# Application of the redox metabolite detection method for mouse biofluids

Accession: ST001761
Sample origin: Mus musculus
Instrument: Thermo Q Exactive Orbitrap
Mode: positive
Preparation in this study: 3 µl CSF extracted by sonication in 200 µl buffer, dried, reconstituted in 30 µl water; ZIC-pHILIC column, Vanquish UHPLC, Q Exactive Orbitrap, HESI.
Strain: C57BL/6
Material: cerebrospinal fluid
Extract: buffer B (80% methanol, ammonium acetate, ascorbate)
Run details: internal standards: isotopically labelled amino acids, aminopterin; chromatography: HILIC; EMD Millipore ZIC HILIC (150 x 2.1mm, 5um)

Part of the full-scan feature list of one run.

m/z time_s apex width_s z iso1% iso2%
248.076 245 4.9e4 32 - - -
213.087 245 4.9e4 24 - - -
343.063 245 4.6e4 44 - - -
216.106 245 3.9e4 41 - - -
229.081 245 3.4e4 35 - - -
600.467 245 2.8e4 23 - - -
246.097 245 2.8e4 11 - - -
250.092 245 2.7e4 20 - - -
214.071 245 2.6e4 12 - - -
362.210 245 2.6e4 17 - - -
928.831 246 6.4e4 47 - - -
190.071 246 5.8e4 21 - - -
907.847 246 4.3e4 57 - - -
227.102 246 4.0e4 35 - - -
825.771 246 3.9e4 110 - - -
202.069 246 3.6e4 41 - - -
334.338 246 3.3e4 115 - - -
87.092 246 2.3e4 20 - - -
862.782 249 5.1e4 170 - - -
304.985 249 4.4e4 17 - - -
898.782 249 2.5e4 12 - - -
294.263 249 2.2e4 11 - - -
187.108 249 2.1e4 12 - - -
301.103 251 7.6e4 21 - - -
712.643 251 4.3e4 57 - - -
338.125 251 2.9e4 14 - - -
926.812 251 2.4e4 9 - - -
169.122 251 2.1e4 14 - - -
431.384 252 8.1e4 200 - - -
393.001 252 5.6e4 14 - - -
820.737 252 5.6e4 151 - - -
217.118 252 5.4e4 24 - - -
190.050 252 4.5e4 258 - - -
257.113 252 4.1e4 23 - - -
274.089 252 4.1e4 24 - - -
253.081 252 3.4e4 23 - - -
792.705 252 3.3e4 51 - - -
404.235 252 2.7e4 44 - - -
183.102 252 2.7e4 20 - - -
797.739 252 2.7e4 9 - - -
759.220 252 2.6e4 14 - - -
103.956 252 2.6e4 38 - - -
892.827 252 2.6e4 26 - - -
122.096 252 2.4e4 8 - - -
220.177 252 2.4e4 12 - - -
657.584 254 3.4e4 42 - - -
200.055 254 3.0e4 20 - - -
405.299 254 2.6e4 9 - - -
162.998 255 9.7e4 26 - - -
185.117 255 2.9e4 66 - - -
125.096 255 2.5e4 21 - - -
612.181 255 2.4e4 11 - - -
629.552 255 2.4e4 17 - - -
156.102 255 2.3e4 12 - - -
245.026 257 7.0e4 21 - - -
160.133 257 4.7e4 21 - - -
369.149 257 3.3e4 14 - - -
423.011 257 3.0e4 14 - - -
107.070 257 2.8e4 15 - - -
304.205 257 2.7e4 12 - - -
99.055 258 7.4e4 18 - - -
654.565 258 4.3e4 140 - - -
865.801 258 4.0e4 81 - - -
81.045 258 3.8e4 21 - - -
184.097 258 3.6e4 21 - - -
250.051 258 3.4e4 18 - - -
105.063 258 3.3e4 9 - - -
143.040 258 2.6e4 8 - - -
220.182 258 2.2e4 18 - - -
213.098 260 7.8e4 184 - - -
823.756 260 4.8e4 161 - - -
112.050 260 4.5e4 20 - - -
195.024 260 4.1e4 29 - - -
685.615 260 2.7e4 38 - - -
809.740 260 2.6e4 17 - - -
198.112 260 2.6e4 20 - - -
226.097 260 2.4e4 30 - - -
511.028 261 8.8e4 17 - - -
202.107 261 7.5e4 23 - - -
240.071 261 4.9e4 23 - - -
838.781 261 4.6e4 155 1 58 -
282.982 261 4.6e4 17 - - -
837.770 261 4.1e4 118 - - -
203.052 261 4.0e4 18 - - -
216.050 261 3.2e4 8 - - -
138.091 261 2.6e4 24 - - -
713.646 261 2.3e4 11 - - -
115.075 261 2.2e4 14 - - -
460.269 263 9.0e4 240 - - -
208.081 263 8.5e4 27 - - -
120.066 263 8.5e4 24 - - -
580.322 263 6.6e4 86 - - -
74.098 263 6.3e4 29 - - -
230.140 263 5.2e4 324 - - -
308.279 263 4.3e4 247 - - -
306.300 263 3.9e4 121 - - -
203.103 263 3.7e4 36 - - -
285.200 263 3.3e4 84 - - -
422.383 263 3.3e4 94 - - -
616.477 263 3.2e4 20 - - -
466.409 263 2.5e4 6 - - -
782.721 263 2.4e4 11 - - -
370.982 263 2.2e4 11 - - -
162.076 264 1.1e5 45 - - -
126.066 264 5.9e4 24 - - -
290.086 264 5.0e4 33 - - -
205.137 264 4.0e4 107 - - -
156.077 264 3.8e4 30 - - -
271.092 264 3.1e4 36 - - -
275.087 264 3.1e4 21 - - -
177.055 264 2.8e4 36 - - -
280.162 264 2.7e4 44 - - -
165.113 264 2.6e4 11 - - -
811.755 264 2.2e4 12 - - -
217.107 264 2.1e4 15 - - -
171.040 266 6.1e4 15 - - -
849.771 266 5.1e4 148 - - -
588.446 266 4.7e4 158 - - -
242.066 266 3.3e4 17 - - -
197.092 266 3.3e4 11 - - -
134.118 266 2.8e4 11 - - -
277.237 266 2.6e4 35 - - -
866.811 266 2.5e4 20 - - -
300.069 266 2.4e4 12 - - -
236.059 267 3.6e4 190 - - -
141.051 267 3.5e4 6 - - -
126.019 267 3.1e4 11 - - -
193.008 267 2.8e4 11 - - -
278.269 267 2.7e4 15 - - -
527.434 267 2.3e4 14 - - -
118.068 267 1.9e4 11 - - -
535.264 269 3.3e4 54 - - -
279.180 269 3.1e4 36 - - -
186.185 269 2.9e4 23 - - -
102.055 269 2.6e4 32 - - -
369.351 269 2.2e4 17 - - -
878.814 270 9.9e4 158 - - -
628.550 270 7.8e4 181 1 30 -
520.436 270 5.6e4 176 - - -
901.802 270 4.9e4 106 - - -
173.119 270 4.0e4 146 - - -
138.055 270 4.0e4 59 - - -
444.308 270 4.0e4 24 - - -
880.825 270 3.7e4 89 - - -
226.159 270 3.7e4 234 - - -
165.088 270 3.6e4 11 - - -
158.045 270 2.9e4 15 - - -
153.066 270 2.7e4 24 - - -
211.169 270 2.7e4 15 - - -
600.466 270 2.7e4 11 - - -
329.159 270 2.6e4 20 - - -
738.659 270 2.5e4 20 - - -
154.086 270 2.3e4 36 - - -
853.801 270 2.2e4 9 - - -
600.519 272 8.2e4 188 - - -
173.092 272 7.7e4 26 - - -
137.035 272 7.3e4 18 - - -
906.844 272 7.0e4 91 - - -
708.486 272 6.0e4 86 - - -
364.341 272 5.5e4 182 - - -
284.331 272 5.1e4 39 - - -
614.482 272 5.0e4 160 - - -
476.321 272 5.0e4 178 - - -
449.293 272 4.4e4 155 - - -
144.079 272 4.3e4 17 - - -
270.315 272 4.0e4 219 - - -
346.310 272 3.8e4 17 - - -
291.252 272 3.7e4 279 - - -
242.284 272 3.6e4 9 - - -
87.092 272 3.1e4 24 - - -
88.022 272 2.5e4 14 - - -
376.059 272 2.3e4 12 - - -
196.126 274 2.9e4 23 - - -
227.175 274 2.8e4 30 - - -
236.113 274 2.0e4 11 - - -
203.143 275 2.3e4 12 - - -
210.134 277 3.6e4 18 - - -
142.086 277 2.6e4 14 - - -
759.220 277 2.5e4 14 - - -
425.364 278 2.8e4 9 - - -
183.102 280 2.5e4 9 - - -
185.103 281 7.1e4 21 - - -
186.076 281 6.7e4 27 - - -
244.190 281 5.1e4 124 - - -
612.181 281 3.6e4 26 - - -
122.096 281 3.0e4 48 - - -
169.122 281 2.9e4 23 - - -
377.325 281 2.8e4 14 - - -
293.195 281 2.5e4 12 - - -
212.055 283 3.0e4 17 - - -
493.349 283 2.4e4 17 - - -
232.019 284 8.6e4 20 - - -
171.029 284 6.4e4 20 - - -
685.202 284 3.1e4 23 - - -
174.112 284 2.9e4 17 - - -
188.129 284 2.7e4 12 - - -
149.060 286 5.1e4 47 - - -
146.118 286 4.5e4 18 - - -
333.299 286 4.0e4 118 - - -
125.096 286 3.1e4 81 - - -
448.350 286 3.0e4 51 - - -
478.388 286 2.8e4 12 - - -
200.064 286 2.8e4 12 - - -
122.060 286 2.8e4 29 - - -
464.144 286 2.3e4 12 - - -
179.997 286 2.2e4 9 - - -
115.063 287 6.5e4 17 - - -
155.045 287 6.4e4 23 - - -
218.139 287 4.1e4 26 - - -
138.091 287 3.0e4 204 - - -
107.070 287 2.2e4 33 - - -
821.740 287 2.2e4 9 - - -
248.014 289 5.2e4 23 - - -
266.024 289 4.4e4 23 - - -
294.263 289 3.0e4 20 - - -
616.477 289 2.9e4 9 - - -
193.083 289 2.8e4 14 - - -
74.060 289 2.6e4 21 - - -
300.201 289 2.3e4 12 - - -
144.065 290 4.9e4 42 - - -
118.065 290 3.1e4 14 - - -
314.146 292 2.6e4 30 - - -
186.185 292 2.6e4 11 - - -
234.149 292 2.1e4 12 - - -
232.129 293 5.8e4 21 - - -
210.050 293 5.6e4 18 - - -
140.079 293 4.8e4 20 - - -
114.055 293 3.7e4 26 - - -
158.090 293 3.5e4 12 - - -
298.114 293 3.3e4 11 - - -
187.071 293 3.3e4 35 - - -
261.108 293 3.0e4 36 - - -
103.956 293 3.0e4 39 - - -
176.106 293 2.8e4 11 - - -
91.054 293 2.6e4 14 - - -
208.064 293 2.5e4 20 - - -
260.069 293 2.3e4 17 - - -
626.534 293 2.2e4 11 - - -
242.222 295 6.9e4 53 - - -
468.389 295 6.4e4 247 - - -
181.053 295 5.8e4 20 - - -
245.113 295 3.4e4 11 - - -
265.110 295 3.1e4 24 - - -
496.420 295 3.0e4 103 - - -
410.186 295 2.9e4 36 - - -
253.179 295 2.7e4 45 - - -
411.178 295 2.0e4 15 - - -
282.118 296 8.8e4 21 - - -
374.062 296 7.0e4 252 - - -
111.081 296 6.5e4 18 - - -
103.054 296 3.7e4 15 - - -
200.201 296 2.5e4 21 - - -
142.086 296 2.3e4 39 - - -
686.199 296 2.1e4 15 - - -
220.077 298 7.4e4 21 - - -
318.101 298 4.9e4 26 - - -
169.058 299 5.2e4 21 - - -
332.005 299 2.4e4 21 - - -
229.154 301 9.8e4 20 - - -
301.139 301 5.1e4 23 - - -
246.060 301 4.5e4 20 - - -
165.066 301 3.7e4 26 - - -
158.190 301 3.4e4 89 - - -
466.409 301 2.5e4 24 - - -
220.182 301 2.4e4 8 - - -
416.214 301 2.1e4 20 - - -
202.090 302 7.7e4 32 - - -
283.140 302 5.5e4 27 - - -
227.102 302 4.4e4 30 - - -
198.112 302 3.9e4 56 - - -
191.040 302 3.8e4 23 - - -
217.107 302 2.9e4 23 - - -
249.108 302 2.9e4 17 - - -
334.113 304 3.5e4 27 - - -
147.076 304 3.5e4 24 - - -
317.149 304 3.0e4 18 - - -
203.143 304 2.2e4 12 - - -
115.112 304 2.1e4 12 - - -
252.071 305 4.7e4 27 - - -
242.284 305 2.7e4 122 - - -
410.186 305 2.5e4 9 - - -
139.098 307 6.1e4 20 - - -
477.397 307 3.2e4 140 - - -
600.467 307 2.8e4 20 - - -
239.175 307 2.7e4 15 - - -
229.199 307 2.4e4 20 - - -
374.105 307 2.4e4 14 - - -
461.272 307 2.4e4 8 - - -
448.350 307 2.0e4 9 - - -
173.165 308 7.0e4 327 - - -
184.024 308 6.3e4 21 - - -
148.025 308 6.3e4 402 - - -
189.073 308 5.2e4 17 - - -
182.165 308 4.2e4 87 - - -
220.177 308 2.9e4 12 - - -
109.101 308 2.8e4 48 - - -
574.494 308 2.6e4 14 - - -
139.075 308 2.5e4 26 - - -
183.149 308 2.5e4 66 - - -
665.464 308 2.4e4 8 - - -
527.434 308 2.3e4 30 - - -
197.154 308 1.9e4 14 - - -
196.126 310 3.5e4 62 - - -
712.643 310 3.0e4 32 - - -
165.113 310 2.4e4 26 - - -
278.247 310 2.4e4 32 - - -
352.123 311 5.8e4 26 - - -
221.998 311 4.2e4 21 - - -
273.253 311 3.5e4 220 - - -
115.075 311 2.6e4 8 - - -
224.016 311 2.4e4 12 - - -
340.267 311 2.1e4 12 - - -
182.104 313 7.8e4 18 - - -
214.180 313 5.9e4 20 - - -
362.210 313 3.4e4 72 - - -
101.060 313 3.2e4 228 - - -
168.138 313 2.9e4 146 - - -
267.980 313 2.5e4 21 - - -
294.263 313 2.4e4 18 - - -
228.097 314 6.1e4 20 - - -
296.043 314 3.6e4 24 - - -
203.103 314 3.1e4 27 - - -
223.082 314 3.1e4 17 - - -
135.080 314 2.9e4 77 - - -
288.253 314 2.4e4 12 - - -
154.086 314 2.0e4 8 - - -
247.092 316 9.2e4 20 - - -
252.159 316 3.5e4 32 - - -
337.143 316 3.3e4 74 - - -
169.122 316 3.1e4 169 - - -
300.201 316 2.9e4 30 - - -
304.205 316 2.7e4 59 - - -
118.050 317 4.4e4 21 - - -
201.048 317 3.7e4 18 - - -
279.180 317 2.7e4 41 - - -
376.059 317 2.4e4 38 - - -
79.021 317 2.3e4 18 - - -
251.070 317 2.3e4 23 - - -
123.080 317 1.9e4 20 - - -
270.279 317 1.8e4 11 - - -
432.237 319 4.5e4 202 - - -
212.164 319 2.8e4 72 - - -
411.179 319 2.3e4 27 - - -
126.055 319 1.9e4 9 - - -
319.078 319 1.9e4 14 - - -
154.134 320 2.6e4 20 - - -
159.028 322 9.2e4 21 - - -
74.099 322 5.0e4 21 - - -
417.376 322 2.8e4 42 - - -
118.123 322 2.4e4 17 - - -
217.118 322 2.3e4 17 - - -
203.143 322 2.3e4 18 - - -
272.258 322 2.1e4 12 - - -
127.075 322 2.0e4 14 - - -
155.081 323 6.7e4 27 - - -
752.513 323 3.3e4 87 - - -
319.284 323 3.0e4 148 - - -
461.272 323 2.9e4 23 - - -
250.079 323 2.6e4 17 - - -
166.107 323 2.4e4 9 - - -
445.119 323 2.3e4 12 - - -
181.122 323 2.1e4 12 - - -
194.154 323 2.0e4 17 - - -
191.128 323 1.9e4 14 - - -
112.059 325 5.1e4 20 - - -
87.092 325 2.7e4 26 - - -
248.076 325 2.5e4 29 - - -
180.102 325 2.3e4 11 - - -
549.412 325 2.3e4 24 - - -
330.079 326 9.1e4 27 - - -
129.105 326 5.3e4 14 - - -
151.112 326 4.2e4 321 - - -
99.055 326 3.1e4 68 - - -
405.299 326 2.8e4 47 - - -
535.265 326 2.2e4 12 - - -
169.086 326 2.0e4 32 - - -
304.899 326 1.9e4 11 - - -
308.097 328 8.3e4 30 - - -
616.477 328 3.1e4 72 - - -
759.220 328 3.1e4 100 - - -
175.096 328 2.0e4 9 - - -
351.329 328 1.8e4 17 - - -
143.154 329 8.6e4 56 - - -
160.181 329 3.7e4 95 - - -
262.165 329 3.4e4 21 - - -
184.068 329 3.0e4 9 - - -
126.066 329 2.9e4 29 - - -
305.171 329 2.7e4 36 - - -
188.129 329 2.6e4 103 - - -
276.071 329 2.2e4 14 - - -
102.055 329 2.2e4 12 - - -
195.138 329 2.1e4 6 - - -
177.112 329 1.9e4 9 - - -
151.048 331 8.2e4 14 - - -
165.062 331 4.0e4 21 - - -
107.967 331 2.0e4 9 - - -
162.099 331 2.0e4 8 - - -
121.072 332 3.9e4 12 - - -
413.266 332 2.7e4 21 - - -
249.206 332 2.7e4 38 - - -
